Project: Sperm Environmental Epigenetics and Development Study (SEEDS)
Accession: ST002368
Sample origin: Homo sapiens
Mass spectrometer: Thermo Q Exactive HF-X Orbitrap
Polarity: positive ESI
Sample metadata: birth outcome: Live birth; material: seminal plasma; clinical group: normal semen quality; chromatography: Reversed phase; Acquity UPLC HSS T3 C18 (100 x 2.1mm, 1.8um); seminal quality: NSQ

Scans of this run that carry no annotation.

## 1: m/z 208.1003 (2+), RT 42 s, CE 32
{"peakList": [[304.1615, 129], [286.1506, 357], [227.1021, 51], [175.1191, 240], [158.0925, 47], [154.0611, 49], [143.5792, 49], [116.0708, 113], [84.0444, 999], [70.0652, 77]]}

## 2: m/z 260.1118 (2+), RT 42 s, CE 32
{"peakList": [[290.1455, 999], [230.5944, 320], [207.5914, 421], [175.1194, 764], [173.0216, 276], [104.1071, 225], [98.9844, 222], [88.0398, 407], [87.0552, 530], [70.0289, 354]]}

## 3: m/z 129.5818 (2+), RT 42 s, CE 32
{"peakList": [[112.1122, 76], [84.0808, 247], [84.0445, 999], [83.0602, 195], [70.0653, 26], [56.0498, 29]]}

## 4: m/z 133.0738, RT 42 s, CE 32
{"peakList": [[116.0543, 25], [115.0693, 45], [91.0589, 999], [90.0551, 531], [88.0593, 29], [87.0556, 20]]}

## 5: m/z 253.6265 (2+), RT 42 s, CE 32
{"peakList": [[236.1215, 96], [235.1190, 786], [156.0769, 189], [138.0661, 83], [116.0706, 141], [111.0749, 40], [110.0714, 999], [84.0446, 22], [74.0602, 25], [70.0652, 32]]}

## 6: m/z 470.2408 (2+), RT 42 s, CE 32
{"peakList": [[568.3280, 83], [470.2393, 999], [461.7284, 67], [431.2782, 70], [276.1536, 88], [195.0878, 219], [133.0605, 129], [129.1027, 87], [110.0714, 163], [84.0807, 74]]}

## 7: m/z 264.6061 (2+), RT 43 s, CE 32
{"peakList": [[267.1086, 202], [249.0987, 148], [226.0823, 617], [217.0772, 176], [198.5797, 160], [156.0770, 308], [132.0770, 999], [110.0714, 308], [88.0393, 369], [84.0446, 199]]}

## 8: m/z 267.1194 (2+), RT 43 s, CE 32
{"peakList": [[290.1452, 779], [250.0924, 518], [249.0984, 979], [221.1034, 504], [220.0821, 596], [175.1190, 999], [136.0388, 502], [110.0717, 517], [87.0553, 486], [84.0447, 532]]}

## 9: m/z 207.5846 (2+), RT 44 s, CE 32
{"peakList": [[267.1096, 205], [249.0982, 224], [190.0661, 316], [176.0676, 169], [167.0634, 284], [156.0770, 322], [153.0659, 999], [130.0491, 200], [110.0714, 293], [84.0444, 642]]}

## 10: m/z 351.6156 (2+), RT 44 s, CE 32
{"peakList": [[241.5721, 147], [241.0710, 999], [232.0656, 330], [223.0606, 74], [200.0232, 90], [193.0497, 305], [190.5471, 125], [184.0445, 178], [181.0500, 124], [126.0552, 126]]}

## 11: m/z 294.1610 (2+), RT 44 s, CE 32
{"peakList": [[348.1880, 230], [294.1615, 999], [240.1342, 92], [223.1064, 64], [222.1244, 66], [147.1130, 133], [130.0865, 135], [129.1024, 791], [84.0809, 600], [84.0448, 70]]}

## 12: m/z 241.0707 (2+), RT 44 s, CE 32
{"peakList": [[200.0226, 42], [195.0768, 37], [193.0495, 69], [184.0445, 56], [158.0124, 41], [140.0020, 58], [130.0500, 608], [126.0550, 62], [102.0550, 37], [84.0444, 999]]}

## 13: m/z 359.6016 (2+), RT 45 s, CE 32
{"peakList": [[276.0164, 255], [257.0220, 999], [215.9952, 437], [204.0867, 789], [186.0760, 349], [173.9850, 249], [168.0654, 225], [144.0661, 237], [138.0551, 521], [126.0551, 416]]}

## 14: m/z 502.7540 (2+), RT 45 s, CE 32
{"peakList": [[502.7542, 699], [494.2511, 318], [493.7481, 669], [234.1080, 181], [186.1232, 142], [147.0769, 188], [130.0494, 140], [129.1023, 999], [84.0809, 449], [84.0445, 207]]}

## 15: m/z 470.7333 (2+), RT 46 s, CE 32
{"peakList": [[568.3312, 103], [470.7336, 999], [462.2221, 77], [431.2752, 113], [404.7080, 94], [244.0929, 97], [133.0610, 217], [129.1024, 70], [110.0714, 248], [88.0394, 81]]}

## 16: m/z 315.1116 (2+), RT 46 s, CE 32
{"peakList": [[405.2101, 214], [302.8108, 274], [283.1340, 555], [253.0919, 200], [133.0607, 256], [110.0715, 999], [88.0393, 823], [84.0808, 234], [84.0446, 557], [70.0289, 425]]}

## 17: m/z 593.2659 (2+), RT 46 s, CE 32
{"peakList": [[593.2670, 999], [584.7566, 99], [584.2603, 76], [535.7526, 55], [529.2175, 85], [518.3080, 56], [390.2104, 56], [385.6995, 92], [159.0764, 130], [110.0715, 205]]}

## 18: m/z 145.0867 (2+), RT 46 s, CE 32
{"peakList": [[176.1182, 363], [151.0507, 309], [147.0922, 314], [123.0923, 313], [114.5785, 420], [107.0605, 256], [102.0684, 269], [99.0439, 353], [88.5629, 266], [70.0653, 999]]}

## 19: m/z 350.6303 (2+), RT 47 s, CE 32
{"peakList": [[629.2177, 406], [514.1904, 135], [483.1455, 222], [399.1620, 124], [368.1201, 280], [253.0932, 455], [130.0507, 124], [129.1026, 119], [110.0714, 999], [84.0448, 127]]}

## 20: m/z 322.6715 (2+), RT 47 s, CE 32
{"peakList": [[405.2089, 166], [322.6719, 730], [314.1585, 83], [276.0157, 87], [240.1347, 93], [222.1232, 63], [215.9949, 89], [129.1024, 999], [84.0809, 404], [84.0443, 63]]}

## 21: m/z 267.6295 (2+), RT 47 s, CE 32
{"peakList": [[250.1013, 129], [249.0982, 999], [222.1055, 70], [221.1033, 627], [204.0761, 81], [176.0817, 268], [166.0612, 72], [156.0770, 478], [110.0713, 546], [84.0446, 99]]}

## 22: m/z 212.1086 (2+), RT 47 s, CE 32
{"peakList": [[268.1421, 140], [212.1056, 999], [189.1060, 301], [156.0769, 573], [154.0617, 154], [112.0872, 193], [110.0715, 946], [109.0766, 201], [84.0443, 306], [70.0653, 149]]}

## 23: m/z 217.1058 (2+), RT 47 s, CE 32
{"peakList": [[304.1606, 331], [199.5877, 290], [185.5897, 204], [176.5851, 203], [175.1194, 455], [162.5872, 513], [130.0499, 606], [84.0445, 999], [72.0810, 322], [70.0654, 247]]}

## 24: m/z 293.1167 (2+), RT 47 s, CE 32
{"peakList": [[255.0947, 236], [254.5928, 999], [249.1007, 265], [245.5893, 288], [221.1032, 227], [213.0968, 334], [133.0607, 298], [110.0715, 706], [88.0395, 737], [84.0444, 414]]}

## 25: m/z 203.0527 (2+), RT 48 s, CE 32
{"peakList": [[203.0514, 999], [129.1388, 920], [126.0550, 73], [116.0707, 303], [115.0698, 422], [114.0665, 310], [112.1122, 501], [84.0809, 86], [84.0447, 83], [60.0448, 50]]}

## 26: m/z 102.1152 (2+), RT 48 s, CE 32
{"peakList": [[87.0680, 355], [85.0886, 218], [85.0285, 321], [84.9599, 268], [84.0445, 179], [72.0808, 218], [71.0731, 485], [60.0447, 999], [58.0654, 198], [56.0498, 869]]}

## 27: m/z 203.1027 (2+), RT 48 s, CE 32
{"peakList": [[144.0658, 85], [138.0552, 146], [129.1388, 999], [126.0552, 366], [116.0708, 325], [115.0699, 449], [114.0665, 348], [112.1122, 572], [84.0808, 97], [84.0444, 191]]}

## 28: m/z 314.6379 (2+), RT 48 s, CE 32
{"peakList": [[296.0722, 301], [282.7964, 443], [253.0924, 356], [226.1217, 301], [226.0730, 357], [133.0606, 327], [110.0710, 999], [88.0396, 785], [84.0446, 747], [70.0286, 796]]}

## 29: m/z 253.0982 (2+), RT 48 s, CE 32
{"peakList": [[244.0928, 30], [235.1192, 849], [198.5787, 40], [156.0768, 202], [138.0658, 81], [116.0706, 118], [110.0715, 999], [85.0282, 31], [84.0445, 85], [61.0397, 63]]}

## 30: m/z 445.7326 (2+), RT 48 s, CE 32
{"peakList": [[445.7316, 999], [231.0986, 192], [203.1020, 236], [191.0662, 579], [187.0729, 213], [138.0556, 225], [129.1015, 283], [120.0662, 186], [84.0813, 205], [70.0655, 336]]}

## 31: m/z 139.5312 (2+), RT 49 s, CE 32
{"peakList": [[122.0602, 168], [112.0756, 370], [112.0114, 71], [111.0078, 913], [97.0484, 216], [96.0441, 129], [94.0649, 130], [70.0368, 58], [69.0341, 60], [68.9973, 999]]}

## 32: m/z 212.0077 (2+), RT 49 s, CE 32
{"peakList": [[167.0102, 367], [166.0024, 409], [158.0049, 642], [144.0074, 582], [140.9859, 501], [131.0179, 507], [122.0125, 999], [121.0048, 473], [110.0713, 363], [85.0285, 458]]}

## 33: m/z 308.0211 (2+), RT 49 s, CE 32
{"peakList": [[212.0078, 999], [203.0025, 458], [193.9973, 139], [189.0051, 241], [179.9998, 187], [167.0102, 245], [166.0024, 128], [158.0048, 237], [144.0075, 165], [122.0125, 269]]}

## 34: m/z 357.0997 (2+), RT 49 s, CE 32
{"peakList": [[362.0767, 709], [357.0999, 947], [348.0954, 503], [292.1032, 539], [279.0378, 511], [261.0285, 999], [204.0869, 545], [202.5472, 666], [138.0555, 544], [126.0550, 643]]}

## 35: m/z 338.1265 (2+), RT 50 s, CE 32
{"peakList": [[274.0932, 105], [217.0642, 999], [200.0373, 147], [171.0757, 150], [170.0818, 162], [168.0657, 184], [138.0551, 395], [122.0272, 140], [116.0709, 219], [70.0655, 102]]}

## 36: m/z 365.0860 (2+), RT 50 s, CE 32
{"peakList": [[438.0722, 383], [318.0271, 534], [292.1019, 582], [277.0006, 509], [274.0923, 999], [215.9953, 965], [173.9848, 470], [167.0332, 371], [138.0547, 801], [121.0280, 439]]}

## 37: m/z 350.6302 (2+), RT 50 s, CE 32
{"peakList": [[629.2164, 427], [514.1862, 168], [483.1409, 179], [399.1651, 142], [368.1183, 266], [350.6305, 215], [253.0940, 514], [225.0976, 95], [147.0761, 95], [110.0716, 999]]}

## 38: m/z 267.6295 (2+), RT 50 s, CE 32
{"peakList": [[250.1013, 125], [249.0983, 999], [222.1069, 72], [221.1034, 668], [204.0770, 82], [176.0820, 263], [166.0614, 87], [156.0771, 493], [110.0715, 580], [84.0445, 97]]}

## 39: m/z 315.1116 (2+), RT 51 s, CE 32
{"peakList": [[253.0932, 479], [133.0606, 251], [130.0506, 267], [129.1023, 401], [110.0715, 999], [102.0554, 244], [88.0395, 699], [84.0809, 233], [84.0445, 676], [70.0289, 725]]}

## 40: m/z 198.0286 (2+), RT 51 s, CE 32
{"peakList": [[248.9918, 489], [230.9798, 435], [166.5896, 392], [158.9949, 541], [154.1340, 999], [144.0268, 441], [140.9861, 487], [95.0605, 968], [85.0284, 639], [84.0809, 655]]}

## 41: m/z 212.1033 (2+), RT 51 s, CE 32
{"peakList": [[268.1415, 114], [189.1060, 336], [166.0973, 119], [156.0770, 566], [154.0613, 150], [124.0872, 178], [112.0869, 155], [110.0715, 999], [84.0445, 277], [70.0652, 159]]}

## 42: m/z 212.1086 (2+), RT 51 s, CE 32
{"peakList": [[212.1076, 724], [189.1066, 325], [166.0974, 140], [156.0769, 676], [154.0618, 161], [124.0874, 197], [112.0868, 158], [110.0714, 999], [84.0444, 296], [70.0652, 162]]}

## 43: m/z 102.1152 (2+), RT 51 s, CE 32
{"peakList": [[87.0680, 192], [85.0885, 136], [85.0284, 287], [84.9598, 179], [84.0443, 126], [72.0808, 163], [71.0730, 312], [60.0446, 999], [58.0654, 125], [56.0497, 246]]}

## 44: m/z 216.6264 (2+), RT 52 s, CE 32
{"peakList": [[315.1666, 303], [204.1348, 187], [198.0869, 179], [188.1029, 167], [130.0499, 207], [129.1020, 290], [84.0810, 268], [84.0444, 393], [74.0601, 693], [72.0809, 999]]}

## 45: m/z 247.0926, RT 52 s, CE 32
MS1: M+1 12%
{"peakList": [[247.0901, 999], [229.0815, 268], [201.1235, 71], [201.0871, 545], [199.0714, 84], [187.0901, 94], [183.0770, 259], [157.0607, 133], [128.9636, 96], [111.0556, 77]]}

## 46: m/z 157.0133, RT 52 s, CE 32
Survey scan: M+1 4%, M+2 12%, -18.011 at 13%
{"peakList": [[129.0184, 668], [113.0238, 141], [111.0745, 142], [111.0197, 176], [111.0074, 230], [101.0236, 197], [85.0285, 477], [83.0129, 999], [68.9973, 117], [57.0337, 148]]}

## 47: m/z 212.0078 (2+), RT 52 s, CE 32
{"peakList": [[170.0926, 523], [166.0977, 693], [158.0047, 470], [156.0772, 651], [144.0080, 438], [140.9859, 386], [131.0180, 370], [124.0872, 975], [122.0127, 659], [110.0715, 999]]}

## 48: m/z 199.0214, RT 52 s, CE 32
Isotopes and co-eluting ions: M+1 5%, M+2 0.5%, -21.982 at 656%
{"peakList": [[199.0199, 999], [181.0965, 181], [163.0856, 231], [109.9799, 89], [90.0416, 98], [84.0812, 89]]}

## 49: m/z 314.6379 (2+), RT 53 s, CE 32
{"peakList": [[276.1137, 310], [267.5998, 248], [249.0968, 284], [221.1032, 214], [133.0607, 403], [129.1023, 595], [110.0715, 999], [88.0394, 739], [84.0808, 204], [84.0444, 421]]}

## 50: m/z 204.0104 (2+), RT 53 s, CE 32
{"peakList": [[186.0758, 122], [168.0656, 214], [144.0657, 339], [138.0550, 999], [129.1387, 140], [126.0551, 859], [117.0741, 59], [112.1120, 80], [98.0601, 69], [84.0445, 250]]}

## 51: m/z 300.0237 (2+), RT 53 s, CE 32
{"peakList": [[302.0604, 352], [282.0512, 614], [212.0078, 999], [203.0023, 508], [177.0392, 401], [167.0098, 312], [158.0054, 304], [141.0178, 539], [122.0123, 301], [95.0129, 533]]}

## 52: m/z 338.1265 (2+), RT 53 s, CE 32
{"peakList": [[217.0643, 999], [204.0868, 175], [200.0377, 142], [171.0771, 146], [170.0816, 161], [168.0660, 137], [138.0551, 338], [122.0275, 133], [121.0288, 100], [116.0706, 198]]}

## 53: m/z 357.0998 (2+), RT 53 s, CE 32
{"peakList": [[362.0745, 687], [357.1004, 852], [348.0933, 441], [292.1027, 632], [279.0373, 452], [261.0279, 999], [211.5524, 365], [170.9968, 291], [138.0549, 311], [126.0551, 447]]}

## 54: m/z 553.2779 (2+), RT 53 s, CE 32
{"peakList": [[553.2787, 999], [240.1351, 88], [234.1085, 120], [231.0979, 134], [203.1026, 187], [186.1237, 86], [147.0766, 118], [130.0501, 94], [129.1024, 419], [84.0809, 159]]}

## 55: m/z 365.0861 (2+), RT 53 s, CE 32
{"peakList": [[378.0472, 255], [292.1023, 328], [277.0007, 999], [274.0919, 555], [215.9956, 211], [198.9687, 326], [197.0447, 187], [167.0340, 260], [138.0550, 296], [121.0285, 255]]}

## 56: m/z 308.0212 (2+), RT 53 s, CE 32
{"peakList": [[212.0077, 999], [203.0022, 436], [193.9973, 141], [189.0051, 253], [180.0008, 183], [167.0106, 196], [158.0045, 237], [144.0072, 153], [131.0181, 141], [122.0124, 270]]}

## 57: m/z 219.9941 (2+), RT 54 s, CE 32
{"peakList": [[201.9567, 646], [178.0727, 535], [173.9871, 526], [164.9834, 665], [150.9867, 999], [148.0038, 814], [132.0657, 441], [128.9905, 427], [113.0795, 454], [85.0282, 517]]}

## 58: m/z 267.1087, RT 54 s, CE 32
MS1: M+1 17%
{"peakList": [[267.1111, 608], [249.0983, 999], [221.1041, 695], [204.0797, 96], [176.0817, 356], [156.0774, 663], [135.0355, 93], [134.0329, 124], [110.0715, 848], [84.0447, 119]]}

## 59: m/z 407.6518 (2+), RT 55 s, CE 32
{"peakList": [[628.2333, 160], [399.1576, 86], [350.1161, 84], [253.0926, 199], [187.0715, 313], [159.0766, 999], [141.0659, 203], [110.0714, 398], [99.0553, 82], [88.0393, 302]]}

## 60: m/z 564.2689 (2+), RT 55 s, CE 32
{"peakList": [[897.4417, 58], [640.3069, 75], [564.2697, 999], [449.2246, 57], [231.0979, 71], [203.1028, 123], [147.0767, 49], [140.0705, 49], [130.0504, 44], [129.1025, 101]]}

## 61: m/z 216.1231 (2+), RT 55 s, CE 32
{"peakList": [[216.1251, 999], [198.1185, 18], [186.0868, 41], [180.1021, 68], [156.1017, 13], [138.0916, 26], [130.0866, 15], [74.0603, 10], [72.0810, 23], [70.0653, 20]]}

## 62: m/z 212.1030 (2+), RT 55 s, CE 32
{"peakList": [[212.1021, 63], [196.0602, 30], [195.0766, 999], [166.0977, 22], [153.0660, 82], [125.0711, 163], [124.0873, 33]]}

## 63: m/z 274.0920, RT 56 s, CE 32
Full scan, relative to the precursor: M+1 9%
{"peakList": [[274.0883, 726], [214.0715, 179], [197.0447, 501], [196.0607, 198], [179.0337, 221], [172.0605, 154], [167.0339, 681], [151.0391, 245], [150.0550, 161], [121.0285, 999]]}

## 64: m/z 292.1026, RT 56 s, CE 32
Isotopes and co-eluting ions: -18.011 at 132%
{"peakList": [[292.1006, 999], [274.0921, 675], [232.0815, 390], [214.0714, 373], [197.0445, 415], [196.0603, 230], [179.0343, 260], [167.0340, 556], [121.0286, 622], [103.0391, 303]]}

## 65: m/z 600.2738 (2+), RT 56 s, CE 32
{"peakList": [[647.3489, 58], [600.2748, 999], [591.7645, 89], [591.2723, 63], [542.7614, 54], [536.2277, 70], [532.3220, 56], [392.7068, 80], [159.0765, 109], [110.0715, 181]]}

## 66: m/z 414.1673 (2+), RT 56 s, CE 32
{"peakList": [[584.2458, 378], [297.0909, 609], [244.0924, 384], [227.0685, 323], [213.0985, 590], [133.0608, 941], [110.0715, 999], [88.0392, 793], [84.0443, 392], [72.0808, 855]]}

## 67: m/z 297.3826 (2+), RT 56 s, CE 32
{"peakList": [[300.0623, 211], [299.0617, 999], [283.0305, 147], [281.0513, 222], [265.0197, 61], [223.1072, 45], [222.1237, 49], [118.0864, 65], [84.0809, 43], [72.0809, 43]]}

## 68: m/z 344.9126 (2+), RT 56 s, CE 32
{"peakList": [[344.9144, 389], [245.0204, 374], [212.0675, 340], [201.0334, 431], [195.0414, 606], [173.0927, 999], [129.1023, 676], [110.0719, 390], [84.0808, 270], [84.0450, 319]]}

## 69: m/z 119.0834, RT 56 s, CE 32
{"peakList": [[73.0844, 999], [72.0809, 317], [56.0581, 81], [55.0545, 32]]}

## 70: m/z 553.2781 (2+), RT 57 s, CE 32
{"peakList": [[553.2794, 999], [240.1375, 76], [234.1093, 117], [231.0970, 130], [203.1027, 166], [186.1226, 73], [147.0763, 116], [130.0498, 80], [129.1025, 391], [84.0809, 133]]}

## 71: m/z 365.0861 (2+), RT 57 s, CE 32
{"peakList": [[378.0500, 325], [347.1312, 222], [292.1022, 261], [277.0009, 999], [274.0935, 642], [198.9685, 320], [148.0610, 252], [138.0553, 264], [126.0556, 214], [121.0289, 224]]}

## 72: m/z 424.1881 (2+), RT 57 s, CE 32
{"peakList": [[424.1884, 999], [415.1847, 114], [378.1407, 136], [350.6620, 269], [195.0874, 215], [167.0932, 112], [129.1023, 306], [110.0714, 674], [84.0808, 317], [84.0445, 149]]}

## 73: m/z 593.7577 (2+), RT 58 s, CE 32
{"peakList": [[593.7592, 999], [585.2521, 106], [584.7570, 99], [536.2466, 104], [500.7247, 146], [443.2122, 142], [385.6993, 143], [253.0936, 75], [159.0766, 164], [110.0714, 267]]}

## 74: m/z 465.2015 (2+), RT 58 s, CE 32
{"peakList": [[465.2031, 999], [456.1957, 93], [439.1589, 74], [412.6819, 101], [195.0860, 185], [187.0723, 115], [159.0755, 89], [129.1023, 334], [110.0714, 833], [84.0809, 227]]}

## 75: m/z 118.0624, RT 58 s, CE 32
{"peakList": [[72.0809, 999], [55.0546, 100]]}

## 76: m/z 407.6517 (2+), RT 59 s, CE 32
{"peakList": [[628.2336, 90], [253.0940, 92], [204.1232, 999], [187.0715, 131], [159.0765, 450], [145.0500, 84], [141.0657, 70], [110.0714, 205], [88.0393, 125], [85.0285, 146]]}

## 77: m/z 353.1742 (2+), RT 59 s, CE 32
{"peakList": [[475.2519, 492], [240.1349, 313], [231.0977, 328], [203.1027, 774], [147.0768, 239], [140.0708, 321], [129.1024, 999], [84.0809, 337], [84.0445, 510], [74.0601, 904]]}

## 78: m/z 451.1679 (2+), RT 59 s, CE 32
{"peakList": [[451.1662, 225], [304.1120, 124], [253.0926, 209], [187.0719, 367], [159.0766, 999], [141.0664, 190], [110.0715, 436], [106.0498, 254], [88.0394, 345], [84.0445, 130]]}

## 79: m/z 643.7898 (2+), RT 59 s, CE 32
{"peakList": [[734.3866, 71], [643.7896, 999], [635.2789, 85], [634.7861, 62], [619.3541, 55], [436.2240, 83], [253.0939, 55], [159.0768, 105], [129.1025, 82], [110.0713, 231]]}

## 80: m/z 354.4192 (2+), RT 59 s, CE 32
{"peakList": [[476.2552, 320], [204.1068, 242], [203.1027, 619], [140.0704, 265], [130.1058, 248], [129.1024, 999], [102.0551, 217], [84.0809, 357], [84.0445, 558], [74.0601, 907]]}

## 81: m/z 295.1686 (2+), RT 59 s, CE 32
{"peakList": [[490.2637, 166], [419.2279, 198], [279.8290, 192], [259.0379, 289], [171.1140, 141], [143.1190, 191], [129.1024, 570], [110.0715, 302], [84.0809, 330], [72.0809, 999]]}

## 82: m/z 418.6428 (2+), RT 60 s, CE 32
{"peakList": [[418.6429, 175], [234.1087, 448], [186.1242, 575], [159.0768, 160], [147.0774, 219], [129.1024, 999], [110.0719, 332], [88.0392, 162], [84.0812, 365], [84.0445, 172]]}

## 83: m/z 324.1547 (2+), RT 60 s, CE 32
{"peakList": [[419.2246, 210], [249.0982, 599], [221.1032, 612], [201.1235, 232], [186.1238, 133], [176.0819, 204], [129.1023, 479], [110.0714, 329], [84.0808, 118], [72.0808, 999]]}

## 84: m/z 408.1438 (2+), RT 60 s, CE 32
{"peakList": [[629.2184, 163], [368.1223, 100], [253.0918, 205], [205.1270, 286], [204.1226, 278], [187.0715, 240], [159.0766, 999], [141.0658, 159], [110.0713, 432], [88.0394, 229]]}

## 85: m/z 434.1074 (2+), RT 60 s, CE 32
{"peakList": [[615.2799, 369], [557.7689, 230], [500.2489, 267], [410.8556, 270], [410.5212, 516], [372.1836, 250], [253.0940, 224], [159.0773, 368], [110.0714, 999], [84.0443, 329]]}

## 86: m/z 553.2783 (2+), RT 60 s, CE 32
{"peakList": [[270.1099, 355], [267.1100, 321], [234.1112, 322], [231.0984, 365], [203.1018, 365], [159.0772, 436], [156.0770, 743], [129.1021, 999], [110.0714, 628], [84.0808, 479]]}

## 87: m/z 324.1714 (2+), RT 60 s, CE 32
{"peakList": [[548.2656, 152], [419.2263, 233], [249.0986, 669], [221.1032, 669], [201.1241, 215], [186.1241, 118], [176.0828, 224], [129.1024, 505], [110.0714, 408], [72.0809, 999]]}

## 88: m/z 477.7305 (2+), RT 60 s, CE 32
{"peakList": [[636.3237, 63], [477.7309, 999], [468.7285, 60], [396.2010, 98], [387.1936, 144], [373.1953, 68], [319.1433, 78], [195.0868, 132], [129.1021, 67], [110.0715, 961]]}

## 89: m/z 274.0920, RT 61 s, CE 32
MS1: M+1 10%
{"peakList": [[274.0891, 669], [256.0867, 183], [197.0441, 471], [196.0605, 206], [184.0700, 162], [179.0338, 221], [167.0339, 612], [151.0392, 232], [150.0555, 161], [121.0285, 999]]}

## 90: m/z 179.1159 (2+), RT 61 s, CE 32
{"peakList": [[229.1298, 176], [151.0507, 999], [136.0394, 166], [124.5973, 254], [118.9428, 197], [116.0843, 999], [108.0448, 243], [104.9638, 162], [84.0444, 228], [80.0496, 226]]}

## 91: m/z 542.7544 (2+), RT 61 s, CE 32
{"peakList": [[542.7574, 555], [534.7437, 401], [534.2432, 999], [533.7503, 604], [218.1495, 176], [129.1023, 541], [110.0715, 492], [101.0709, 201], [84.0809, 304], [84.0444, 374]]}

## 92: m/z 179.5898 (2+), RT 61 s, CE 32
{"peakList": [[229.1286, 200], [165.0647, 441], [151.0505, 999], [124.5971, 212], [118.9423, 177], [116.5855, 172], [116.0844, 741], [108.0445, 299], [84.0444, 288], [80.0495, 244]]}

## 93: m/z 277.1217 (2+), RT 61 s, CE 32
{"peakList": [[268.6091, 119], [267.1080, 127], [259.0916, 713], [241.0815, 582], [156.0768, 205], [148.0605, 999], [130.0500, 781], [110.0716, 428], [102.0549, 302], [84.0444, 974]]}

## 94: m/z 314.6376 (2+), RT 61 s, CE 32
{"peakList": [[240.1359, 365], [223.1066, 77], [222.1256, 88], [133.0612, 107], [129.1025, 999], [110.0715, 230], [88.0394, 93], [84.0808, 210], [84.0445, 202], [70.0288, 156]]}

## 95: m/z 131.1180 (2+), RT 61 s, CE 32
{"peakList": [[131.1181, 999], [114.0918, 66], [102.9690, 81], [90.0551, 127], [88.9526, 46], [88.0760, 70], [86.0965, 202], [85.0846, 56], [84.9598, 352], [54.9472, 45]]}

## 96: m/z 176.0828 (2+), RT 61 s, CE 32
{"peakList": [[280.1211, 270], [167.5701, 511], [162.1137, 528], [161.9727, 342], [153.0805, 653], [147.9562, 315], [144.1021, 999], [130.9555, 273], [119.0160, 341], [85.0285, 587]]}

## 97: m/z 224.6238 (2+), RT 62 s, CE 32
{"peakList": [[234.1450, 709], [227.0411, 560], [208.0330, 283], [187.1080, 999], [147.1129, 381], [130.0860, 287], [129.1024, 662], [127.0869, 316], [84.0809, 461], [72.0809, 430]]}

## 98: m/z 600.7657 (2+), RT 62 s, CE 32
{"peakList": [[600.7673, 999], [592.2564, 76], [591.7686, 68], [536.7219, 57], [392.7075, 70], [253.0931, 49], [187.0716, 62], [159.0768, 121], [110.0714, 323], [84.0809, 52]]}

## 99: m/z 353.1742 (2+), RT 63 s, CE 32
{"peakList": [[475.2480, 502], [240.1341, 304], [231.0984, 342], [203.1028, 855], [147.0761, 238], [140.0706, 341], [129.1024, 999], [84.0806, 317], [84.0443, 616], [74.0602, 912]]}

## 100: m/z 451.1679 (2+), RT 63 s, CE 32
{"peakList": [[716.2486, 238], [483.1467, 94], [368.1195, 118], [253.0921, 182], [187.0716, 296], [159.0766, 999], [141.0660, 164], [110.0715, 384], [106.0501, 137], [88.0393, 158]]}

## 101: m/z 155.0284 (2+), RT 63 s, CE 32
{"peakList": [[201.0073, 691], [146.9968, 618], [128.9861, 999], [119.0181, 405], [110.9754, 376], [110.0125, 529], [100.9913, 448], [83.0073, 788], [74.0020, 537], [55.0183, 329]]}

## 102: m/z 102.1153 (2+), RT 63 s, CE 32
{"peakList": [[112.1120, 157], [87.0680, 294], [85.0887, 173], [85.0285, 363], [84.9597, 110], [72.0809, 195], [71.0731, 376], [60.0447, 999], [58.0653, 155], [56.0498, 191]]}

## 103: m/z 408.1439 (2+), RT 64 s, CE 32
{"peakList": [[629.2147, 208], [514.1900, 79], [399.1626, 80], [368.1209, 132], [253.0930, 211], [187.0717, 258], [159.0765, 999], [141.0659, 170], [110.0715, 394], [88.0392, 188]]}

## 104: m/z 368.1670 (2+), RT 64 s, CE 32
{"peakList": [[534.2560, 579], [359.6569, 417], [304.1609, 739], [204.0865, 999], [202.0831, 523], [175.1187, 590], [157.0607, 459], [138.0553, 631], [115.0506, 452], [60.0446, 994]]}

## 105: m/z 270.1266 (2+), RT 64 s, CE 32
{"peakList": [[376.1861, 167], [244.1299, 140], [226.1191, 147], [136.0758, 999], [129.1022, 369], [119.0490, 150], [110.0720, 150], [91.0542, 90], [84.0809, 123], [84.0446, 184]]}

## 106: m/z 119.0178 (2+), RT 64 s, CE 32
{"peakList": [[128.9861, 240], [110.9756, 259], [101.1153, 150], [83.0069, 212], [74.0601, 398], [73.0844, 999], [72.9374, 156], [72.0809, 336], [56.9425, 157], [56.0496, 160]]}

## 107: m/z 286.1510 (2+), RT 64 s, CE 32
{"peakList": [[286.1510, 999], [269.1245, 58], [252.0980, 50], [227.1027, 82], [154.0613, 70], [116.0707, 121], [115.0865, 38], [112.0872, 50], [84.0444, 45], [70.0653, 69]]}

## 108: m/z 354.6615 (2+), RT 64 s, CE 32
{"peakList": [[621.2785, 225], [561.2641, 365], [354.6616, 288], [331.1703, 215], [148.0605, 901], [147.0768, 342], [130.0501, 554], [102.0550, 674], [84.0443, 693], [60.0447, 999]]}

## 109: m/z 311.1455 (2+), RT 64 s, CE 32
{"peakList": [[433.2040, 818], [304.1607, 624], [175.1189, 606], [161.0927, 487], [143.0819, 471], [116.0708, 999], [110.0715, 467], [84.0448, 330], [70.0655, 290], [60.0448, 719]]}

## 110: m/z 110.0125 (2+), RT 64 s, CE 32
{"peakList": [[128.9866, 297], [93.0450, 538], [83.0603, 999], [83.0073, 148], [82.0652, 857], [82.0531, 211], [68.9972, 413], [68.0496, 151], [56.9653, 292], [55.0182, 133]]}

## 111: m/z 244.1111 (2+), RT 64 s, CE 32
{"peakList": [[340.1617, 419], [229.1298, 201], [227.1041, 566], [226.1191, 669], [181.0590, 89], [166.0978, 194], [116.0707, 390], [84.0445, 999], [83.0601, 88], [70.0654, 127]]}

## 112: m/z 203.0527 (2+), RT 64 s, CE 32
{"peakList": [[203.0522, 342], [156.9978, 116], [140.0706, 118], [130.9819, 44], [129.1389, 999], [116.0705, 60], [112.1122, 523], [101.0709, 46], [84.0808, 54], [84.0447, 42]]}

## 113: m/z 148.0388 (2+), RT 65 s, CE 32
{"peakList": [[187.0297, 99], [148.0385, 291], [133.0188, 103], [130.0500, 479], [121.0291, 88], [103.0239, 83], [102.0549, 473], [84.0445, 999], [76.0403, 94], [76.0183, 96]]}

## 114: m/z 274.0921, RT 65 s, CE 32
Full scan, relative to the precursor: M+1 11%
{"peakList": [[256.0892, 268], [214.0714, 180], [197.0448, 527], [196.0599, 244], [186.0875, 439], [184.0715, 277], [179.0340, 244], [167.0341, 751], [151.0394, 247], [121.0287, 999]]}

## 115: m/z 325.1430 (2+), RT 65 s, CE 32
{"peakList": [[433.2046, 954], [316.1378, 291], [304.1618, 807], [189.0872, 845], [175.1192, 700], [144.0657, 999], [126.0552, 303], [97.0285, 371], [88.0394, 536], [84.0444, 385]]}

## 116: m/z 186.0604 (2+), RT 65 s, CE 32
{"peakList": [[178.0747, 132], [177.5472, 272], [163.0576, 270], [147.5365, 83], [144.0656, 112], [138.0551, 173], [136.0620, 999], [126.0551, 282], [84.0445, 79], [73.0285, 79]]}

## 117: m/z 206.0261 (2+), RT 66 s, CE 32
{"peakList": [[161.0099, 146], [151.9767, 212], [147.0157, 191], [140.0049, 134], [138.0075, 999], [134.0042, 120], [133.9666, 132], [129.0026, 519], [111.0021, 114], [101.9971, 121]]}

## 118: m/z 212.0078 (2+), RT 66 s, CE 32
{"peakList": [[179.9998, 999], [158.9953, 290], [156.9972, 838], [147.9920, 672], [144.0075, 386], [140.9862, 192], [135.0023, 467], [134.0049, 481], [125.0006, 379], [101.9969, 225]]}
